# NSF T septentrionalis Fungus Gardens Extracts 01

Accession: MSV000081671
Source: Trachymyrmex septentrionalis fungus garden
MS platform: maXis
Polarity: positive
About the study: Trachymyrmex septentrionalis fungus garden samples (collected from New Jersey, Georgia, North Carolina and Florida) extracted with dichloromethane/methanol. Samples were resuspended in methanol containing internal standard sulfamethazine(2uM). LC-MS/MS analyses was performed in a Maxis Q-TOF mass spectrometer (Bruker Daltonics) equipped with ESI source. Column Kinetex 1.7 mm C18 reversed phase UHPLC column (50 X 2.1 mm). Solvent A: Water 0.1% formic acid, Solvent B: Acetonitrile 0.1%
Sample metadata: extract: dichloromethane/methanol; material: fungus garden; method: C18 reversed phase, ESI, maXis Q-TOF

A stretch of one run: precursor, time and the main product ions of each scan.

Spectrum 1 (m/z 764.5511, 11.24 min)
198.975:22 240.099:17 299.064:18 300.065:25 301.064:13 357.072:21 359.028:13 361.031:22 362.038:17 417.045:17 418.042:21 453.223:17 579.366:56 580.373:26 705.511:100 706.510:27 707.522:16 727.492:12

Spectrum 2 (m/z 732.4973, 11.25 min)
176.996:7 195.006:88 243.067:6 399.282:6 409.275:6 433.243:5 458.270:5 537.501:11 538.497:11 559.488:16 590.536:8 593.401:6 622.433:9 664.464:5 696.649:6 728.499:60 729.497:100 730.499:39

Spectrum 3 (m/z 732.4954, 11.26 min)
195.007:91 235.097:7 259.252:6 306.149:5 309.213:5 409.285:8 418.270:6 434.322:6 477.210:6 489.269:7 490.301:6 537.494:28 538.502:10 657.448:6 676.542:6 728.498:73 729.495:100 730.515:25

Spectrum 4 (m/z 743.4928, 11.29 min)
195.005:100 196.006:4 433.317:2 475.244:2 501.279:4 502.263:3 549.496:41 550.502:15 551.503:15 552.516:7 571.479:8 572.478:4 573.496:3 589.489:3 599.512:2 741.506:5 743.492:17

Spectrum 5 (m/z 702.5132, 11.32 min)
227.023:5 303.022:3 327.084:28 328.092:6 332.149:3 350.170:4 351.213:6 409.351:4 453.225:75 454.220:6 503.322:4 562.480:4 564.455:4 565.354:8 579.366:100 580.372:30 593.384:4 687.575:4

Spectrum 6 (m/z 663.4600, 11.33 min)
191.183:8 215.050:12 345.185:5 383.160:5 439.207:56 440.210:16 495.269:100 496.274:44 496.349:8 551.339:44 552.340:28 553.336:11 553.496:7 563.525:8 607.426:14 608.423:7 609.435:8 660.532:6

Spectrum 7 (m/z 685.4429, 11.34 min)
217.055:5 292.208:5 496.279:4 497.270:4 553.349:15 554.339:5 611.131:3 674.219:4 677.130:3 685.441:100

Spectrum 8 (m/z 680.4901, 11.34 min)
227.179:6 439.202:12 448.370:6 495.271:70 495.521:7 496.277:28 551.334:100 552.344:31 553.333:9 607.395:44 607.462:7 608.403:25 610.419:9 663.469:11 664.470:7 664.600:11 665.463:10 677.445:5

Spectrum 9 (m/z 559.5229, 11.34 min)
380.117:10 440.397:11 559.524:100

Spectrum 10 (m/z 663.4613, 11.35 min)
383.137:2 383.166:2 439.209:18 440.223:3 495.273:100 496.277:32 497.280:3 551.337:63 552.341:21 553.347:5 607.400:12 608.402:7 609.408:2 663.469:4

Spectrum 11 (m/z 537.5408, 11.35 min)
183.052:7 203.019:5 209.093:5 281.292:11 282.285:100 283.283:4 284.298:5 299.309:11 361.174:3 451.357:5 465.362:4

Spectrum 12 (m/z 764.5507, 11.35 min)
383.156:9 453.229:29 552.331:8 579.374:35 580.355:11 580.396:9 581.368:10 607.450:11 608.269:13 663.332:9 664.323:27 665.332:10 666.322:10 705.521:100 706.509:36 707.500:9 746.626:9 761.599:9

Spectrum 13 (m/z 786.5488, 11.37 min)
393.315:9 495.267:40 496.281:22 551.333:56 552.338:20 553.365:14 582.579:14 607.401:100 608.403:48 609.408:23 609.458:9 610.406:15 663.453:22 664.471:22 689.400:9 706.554:10 727.493:19 728.498:21

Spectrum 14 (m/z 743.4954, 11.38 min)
195.006:100 227.026:4 325.281:7 331.193:4 442.416:4 495.271:3 503.284:4 549.493:33 550.504:20 551.347:8 551.515:9 571.482:13 607.399:8 664.484:4 685.450:22 686.449:4 741.501:5 743.489:12

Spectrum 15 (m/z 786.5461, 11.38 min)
189.169:8 495.276:42 496.276:15 551.334:60 552.343:25 553.346:12 607.401:100 608.324:8 608.408:17 609.396:12 663.463:45 664.461:9 665.331:9 665.467:10 727.496:13 728.466:8 784.053:6 784.122:6

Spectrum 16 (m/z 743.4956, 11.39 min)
195.007:100 207.214:5 259.242:3 365.201:3 368.155:3 549.497:41 550.505:14 551.332:5 551.508:6 552.513:5 571.481:7 600.513:7 607.392:5 663.443:3 685.445:15 686.459:7 741.519:3 743.500:12

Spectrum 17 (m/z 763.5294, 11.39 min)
217.005:12 269.939:9 284.967:12 287.013:13 359.036:17 552.206:11 579.370:100 580.373:10 607.405:23 608.407:11 663.483:12 664.316:35 665.317:18 703.356:17 703.502:10 705.513:95 706.517:69 739.526:9

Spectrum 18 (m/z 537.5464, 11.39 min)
280.143:4 281.302:17 282.283:100 283.284:34 283.330:4 287.219:3 299.309:9 300.310:12 311.339:9 330.144:5 333.122:7

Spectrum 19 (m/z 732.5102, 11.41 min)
173.140:9 195.004:34 203.145:7 233.191:6 423.362:7 526.370:6 537.508:8 538.490:9 551.337:17 552.342:15 579.390:7 607.398:16 647.447:7 663.486:8 700.923:7 728.499:71 729.501:100 730.502:23

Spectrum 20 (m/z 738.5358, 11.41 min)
195.006:12 209.189:5 271.243:6 323.211:5 325.279:9 439.203:5 495.261:7 496.276:10 549.494:100 550.508:23 551.331:13 551.512:8 553.331:11 599.510:13 607.380:13 608.396:8 663.465:6 719.531:7

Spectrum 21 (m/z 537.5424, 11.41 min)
191.143:6 254.258:6 281.302:5 282.286:100 283.289:14 284.287:4 299.305:13 317.985:4 464.364:5 537.538:3

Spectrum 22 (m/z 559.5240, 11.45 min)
191.102:6 314.196:9 316.320:5 323.251:5 543.345:11 557.457:7 559.525:100

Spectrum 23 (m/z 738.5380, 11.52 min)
195.008:26 263.240:7 299.262:7 355.174:7 493.257:7 547.481:7 549.494:100 549.676:7 550.499:45 551.506:28 552.511:7 579.366:8 580.374:7 593.376:15 619.598:8 719.530:23 721.021:7 734.612:7

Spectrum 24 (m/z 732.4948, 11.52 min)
195.006:30 265.118:3 453.230:4 479.363:3 493.271:3 537.490:8 537.594:3 538.522:5 539.502:3 557.454:3 560.523:3 688.446:3 719.590:2 728.495:68 729.348:3 729.497:100 730.061:3 730.495:12

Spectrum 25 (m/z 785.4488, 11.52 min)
301.099:9 470.097:12 496.209:9 550.490:10 551.330:14 558.306:10 580.382:10 607.394:7 641.401:8 678.436:13 705.505:7 708.487:9 727.493:100 727.788:8 728.509:25 729.493:13 743.519:7 783.549:18

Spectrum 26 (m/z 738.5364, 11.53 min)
195.008:20 198.977:4 223.171:5 225.225:4 311.301:7 468.231:5 549.491:100 550.498:30 551.504:23 579.370:11 593.378:6 593.530:4 599.510:4 601.536:6 705.509:5 719.511:15 720.532:17 723.524:5

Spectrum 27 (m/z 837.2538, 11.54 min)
221.086:26 241.102:18 285.005:18 299.063:19 299.103:17 300.064:27 301.063:19 355.071:100 356.077:23 357.076:47 405.998:16 430.090:24 578.159:22 705.505:18 706.501:17 727.493:21 834.640:20 835.089:20

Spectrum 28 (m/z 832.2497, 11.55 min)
221.086:17 225.042:12 239.097:19 281.054:20 299.065:30 300.065:20 301.063:15 326.967:13 355.072:100 356.079:36 357.074:15 359.031:24 373.080:13 415.041:34 416.036:15 417.029:10 419.002:14 705.512:18

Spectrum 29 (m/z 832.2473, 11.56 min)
221.088:9 225.044:7 239.097:30 281.055:10 285.020:7 299.064:37 300.060:16 301.066:13 341.023:7 355.073:100 356.073:28 357.075:10 359.031:20 360.033:8 415.040:26 429.089:12 430.089:9 705.501:12

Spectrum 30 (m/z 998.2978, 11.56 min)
223.064:16 225.044:44 281.048:13 299.058:18 300.070:25 341.017:28 355.076:100 356.074:28 358.070:14 359.036:16 360.036:15 361.030:14 371.106:73 373.090:19 429.093:35 431.103:21 445.117:13 503.100:14

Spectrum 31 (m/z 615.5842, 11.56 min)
365.164:8 462.398:6 599.550:5 613.333:6 615.583:100

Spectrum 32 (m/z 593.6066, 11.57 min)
254.128:6 282.286:15 298.086:11 309.324:5 310.314:100 311.315:35 312.050:3 327.332:15 328.339:10 400.322:5 425.218:7 460.374:5 466.375:4 484.407:3 591.350:8 591.405:7

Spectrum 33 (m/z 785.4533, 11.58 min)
234.940:21 269.145:16 324.280:15 367.215:13 447.298:16 451.181:17 453.229:13 471.303:13 553.402:15 579.371:28 664.326:12 707.523:12 726.469:12 727.487:100 728.485:81 729.489:18 738.098:12 781.457:12

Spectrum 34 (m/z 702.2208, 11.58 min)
225.050:3 285.017:3 297.076:3 299.068:6 322.176:4 327.083:18 328.081:6 355.078:6 359.040:4 417.014:4 453.227:43 454.235:8 464.369:4 565.344:5 579.367:100 580.374:10 663.641:4 699.002:3

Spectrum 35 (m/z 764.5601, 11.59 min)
198.978:23 381.138:4 453.224:21 454.226:10 523.251:4 579.365:56 580.369:14 581.370:10 606.471:5 705.409:5 705.509:100 706.513:55 706.606:5 707.505:7 707.568:4 727.492:12 762.595:7 764.549:4

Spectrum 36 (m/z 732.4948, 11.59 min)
195.006:40 251.126:4 425.028:3 433.316:7 537.498:13 538.501:10 559.479:6 560.482:4 591.354:3 643.384:4 701.587:5 702.600:4 717.589:3 719.522:7 728.492:69 728.993:4 729.498:100 730.495:34

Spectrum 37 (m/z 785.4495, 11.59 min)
267.156:16 291.128:15 311.292:10 327.082:9 429.101:10 477.284:9 505.380:11 506.338:14 591.354:22 608.955:9 672.473:13 705.500:9 727.498:100 728.490:26 729.495:31 781.570:10 782.483:8 783.169:15

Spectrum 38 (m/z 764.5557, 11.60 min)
198.979:12 216.985:5 423.357:4 453.219:16 495.360:5 579.364:38 580.370:12 581.381:5 619.398:4 651.478:5 695.591:4 705.508:100 706.508:44 707.525:13 708.523:5 727.483:20 762.588:9 762.670:4

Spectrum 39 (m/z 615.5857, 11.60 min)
269.004:11 299.059:9 471.244:4 526.512:7 596.617:4 613.368:4 615.585:100

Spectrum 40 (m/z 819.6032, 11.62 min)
300.266:12 337.274:13 453.292:18 453.342:11 497.186:13 550.489:20 579.366:25 629.413:10 705.510:51 707.527:12 748.382:10 764.633:13 765.462:11 801.398:12 815.609:9 817.581:17 817.639:13 819.597:100

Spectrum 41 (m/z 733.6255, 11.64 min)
195.006:100 335.214:13 475.231:15 537.491:41 549.493:10 559.527:9 579.359:12 593.385:40 673.446:9 701.592:30 702.573:10 719.515:50 729.497:25 730.500:47 731.487:20 731.620:9 732.090:10 733.628:22

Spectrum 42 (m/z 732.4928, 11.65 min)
195.005:54 299.262:5 413.201:5 421.284:5 475.247:5 489.264:6 493.269:6 537.496:20 593.383:5 601.408:5 664.603:5 701.604:11 702.604:5 719.513:13 728.495:62 729.497:100 729.645:5 730.502:39

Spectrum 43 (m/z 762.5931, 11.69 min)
198.977:26 325.152:9 380.206:11 453.218:32 494.349:15 503.335:8 523.249:9 538.342:7 579.364:79 580.370:43 606.475:20 650.466:14 651.479:13 705.506:100 706.509:44 707.515:14 759.582:8 762.593:86

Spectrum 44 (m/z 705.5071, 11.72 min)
223.068:3 240.150:4 251.049:9 283.258:3 327.079:21 328.084:4 357.068:5 378.200:3 453.221:71 454.225:14 455.228:12 477.328:4 579.363:100 580.367:38 581.378:10 593.380:3 703.508:3 705.509:82

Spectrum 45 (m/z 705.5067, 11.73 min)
211.214:5 224.071:4 229.205:5 251.043:6 283.269:5 309.114:6 327.077:21 328.091:5 341.021:4 355.069:7 453.222:100 454.228:18 579.361:92 580.373:42 581.369:14 593.374:6 631.561:4 705.505:78

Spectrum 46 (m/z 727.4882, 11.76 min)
179.074:1 192.104:1 193.121:1 195.004:3 252.051:1 328.081:1 417.125:1 453.238:1 454.221:1 537.493:3 538.483:1 580.361:2 581.359:1 642.382:1 706.522:2 707.515:3 708.521:1 727.487:100

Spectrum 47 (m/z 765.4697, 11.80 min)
198.976:43 216.981:5 305.110:5 494.348:10 495.354:6 523.239:7 579.370:6 606.473:6 650.464:10 651.472:9 651.496:9 705.510:20 706.504:12 708.510:5 727.494:9 762.588:55 763.592:34 765.474:100

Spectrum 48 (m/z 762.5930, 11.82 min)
175.019:4 198.976:11 210.980:4 363.199:6 374.268:4 453.216:5 492.336:5 538.344:6 579.363:12 580.378:6 604.461:8 606.493:4 650.469:27 651.464:11 652.469:5 705.502:13 706.503:7 762.595:100

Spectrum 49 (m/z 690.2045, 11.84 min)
225.046:33 226.053:29 227.042:27 239.097:39 241.094:63 342.016:42 343.019:46 344.016:33 345.008:42 355.071:30 356.073:66 357.067:55 358.081:31 359.032:53 360.032:94 361.029:100 362.031:27 431.092:28

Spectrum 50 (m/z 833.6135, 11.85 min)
198.980:10 239.094:9 245.093:10 267.092:15 282.056:11 285.093:10 351.183:13 549.510:11 561.378:9 593.382:9 594.990:11 705.511:16 719.519:14 765.475:53 831.611:17 831.668:18 832.021:9 833.619:100

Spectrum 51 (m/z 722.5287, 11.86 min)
327.083:19 453.219:27 454.220:7 467.234:6 547.486:5 549.492:11 550.493:8 579.368:73 580.367:40 581.363:11 593.377:25 594.382:20 705.503:100 706.516:53 707.511:19 719.520:15 719.829:6 720.523:33

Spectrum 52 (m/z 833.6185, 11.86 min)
285.100:41 355.076:13 357.070:15 380.209:23 477.262:19 538.145:13 579.360:34 619.495:19 706.502:15 719.484:13 728.480:14 743.565:13 765.471:53 766.469:20 767.470:29 773.583:19 831.612:36 833.617:100

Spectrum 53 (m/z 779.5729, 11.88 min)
225.043:36 267.268:19 304.267:19 327.084:19 356.068:26 360.028:18 467.255:19 545.388:19 579.370:38 593.388:38 604.411:18 619.418:18 668.465:18 719.515:100 719.565:24 720.520:92 721.540:31 741.494:37

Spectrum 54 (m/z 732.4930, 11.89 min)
179.031:6 195.005:44 265.105:6 327.079:18 453.218:9 467.237:9 489.255:5 537.484:11 538.495:23 559.473:8 560.475:5 579.361:23 593.389:14 719.521:100 720.514:12 728.493:20 729.490:21 730.497:9

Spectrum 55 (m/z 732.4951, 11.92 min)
167.992:6 179.089:6 195.007:53 196.008:15 327.074:5 453.229:12 537.491:15 538.490:5 559.465:10 579.361:28 593.374:36 644.510:5 676.429:6 719.523:100 720.528:9 728.481:13 729.512:10 730.483:7

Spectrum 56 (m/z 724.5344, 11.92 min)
407.315:12 453.221:24 537.497:23 538.493:8 549.498:18 550.502:8 550.519:10 551.499:11 561.499:8 579.361:100 580.379:22 581.365:10 581.409:7 685.452:8 705.505:81 706.516:52 707.522:16 721.522:10

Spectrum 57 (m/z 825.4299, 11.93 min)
233.149:12 246.911:10 250.038:11 265.071:13 267.084:17 524.404:13 582.389:13 616.993:11 730.865:15 742.510:12 754.470:12 765.482:100 766.481:38 767.500:38 768.497:15 804.225:16 804.623:10 823.429:11

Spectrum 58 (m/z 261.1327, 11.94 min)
189.094:8 206.126:24 219.178:6 259.153:5 261.132:100

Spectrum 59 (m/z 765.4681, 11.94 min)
198.974:46 216.987:5 287.196:3 476.245:4 497.233:6 523.235:5 594.379:3 604.087:3 650.466:9 656.124:3 705.508:3 705.591:3 727.490:5 761.615:3 762.586:11 763.453:4 763.594:17 765.471:100

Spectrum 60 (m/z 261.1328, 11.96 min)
179.109:9 205.142:11 220.869:11 232.142:15 246.902:7 261.132:100

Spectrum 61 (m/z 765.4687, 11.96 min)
198.976:34 199.975:4 287.192:4 423.193:2 449.203:3 474.318:2 497.233:3 501.261:6 523.258:4 650.503:2 705.518:2 706.505:2 719.518:3 720.557:2 727.487:3 762.597:7 763.598:4 765.471:100

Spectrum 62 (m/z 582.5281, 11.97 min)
277.217:4 291.165:6 347.294:100 348.301:8 372.289:5 373.321:5 374.315:13 385.356:5 400.345:4 415.359:12 416.382:5 417.376:4 430.403:4 445.412:7 483.421:6 487.432:4 567.535:3 580.585:3

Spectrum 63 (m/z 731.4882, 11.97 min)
175.146:13 195.002:100 196.000:12 254.076:14 267.125:12 506.441:13 537.489:99 538.495:34 560.466:14 600.335:12 702.580:25 718.489:13 719.519:21 727.356:13 727.483:59 728.491:93 729.501:47 731.488:13

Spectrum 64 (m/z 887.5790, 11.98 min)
171.096:5 211.145:4 291.217:3 478.189:4 478.966:5 489.340:4 516.246:4 534.264:4 547.278:3 548.306:5 719.510:3 762.587:4 765.464:4 769.495:5 784.267:4 827.566:4 885.589:4 887.573:100

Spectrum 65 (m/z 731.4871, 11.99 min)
195.004:100 195.033:9 241.088:7 313.193:8 317.231:9 463.318:7 536.478:8 537.490:41 538.491:23 552.527:7 559.472:23 593.370:10 719.514:23 727.481:33 728.425:7 728.487:48 729.493:23 731.490:14

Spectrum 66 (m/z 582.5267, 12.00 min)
264.273:13 285.007:10 322.316:13 347.295:100 348.305:13 361.305:11 371.282:16 373.319:11 381.316:13 387.242:16 417.364:18 428.359:10 442.383:5 580.495:20 580.592:14

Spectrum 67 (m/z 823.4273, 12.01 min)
229.070:9 231.071:7 286.975:7 298.141:8 426.333:9 440.278:7 551.375:8 666.289:7 708.519:9 765.468:100 766.476:21 767.475:34 767.529:11 768.491:18 819.664:18 820.681:11 821.646:10 821.690:8

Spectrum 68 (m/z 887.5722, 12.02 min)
203.178:3 349.268:2 370.130:2 379.219:2 403.325:2 432.358:2 534.255:2 593.267:3 629.476:2 719.556:2 742.516:3 766.474:2 809.538:3 828.525:2 828.576:2 855.607:2 885.457:2 887.573:100

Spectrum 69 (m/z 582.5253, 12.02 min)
261.128:12 277.217:7 341.199:6 342.360:7 347.292:100 348.265:6 348.294:13 349.302:17 371.292:9 399.325:7 410.241:10 413.331:13 415.356:8 430.349:6 441.371:8 518.985:8 535.543:6 564.385:8

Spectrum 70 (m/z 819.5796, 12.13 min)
198.975:13 299.254:10 342.867:8 348.302:9 471.161:10 510.236:9 511.186:8 549.483:37 551.492:12 553.205:9 753.470:43 754.468:20 761.357:9 763.436:9 765.474:100 766.468:17 766.501:16 816.772:11

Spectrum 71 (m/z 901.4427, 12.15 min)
286.987:2 294.938:2 352.911:3 354.897:2 362.929:4 392.847:2 420.885:3 430.905:3 644.494:2 751.370:2 753.395:2 765.467:100 766.466:38 767.478:40 768.478:10 810.413:2 819.372:5 833.469:3

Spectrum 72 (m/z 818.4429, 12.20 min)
284.966:37 299.257:29 302.971:26 325.270:28 459.157:11 471.165:19 477.140:11 499.186:13 527.187:29 537.203:12 545.209:15 549.490:100 550.488:43 551.500:46 552.502:26 553.202:15 554.195:15 627.029:12

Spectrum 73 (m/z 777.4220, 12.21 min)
226.942:37 282.968:18 299.261:14 325.272:35 383.053:18 436.876:15 451.146:14 477.167:14 478.170:17 492.447:17 506.175:23 524.193:16 527.190:18 549.486:100 550.484:58 551.208:16 553.224:16 760.441:16

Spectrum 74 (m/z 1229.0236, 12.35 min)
202.944:10 210.961:7 248.907:20 282.883:9 311.098:10 372.206:8 376.982:7 398.760:9 467.147:9 493.736:8 510.984:7 541.069:14 604.833:8 632.650:11 673.431:10 1039.163:8 1052.851:7 1229.005:100
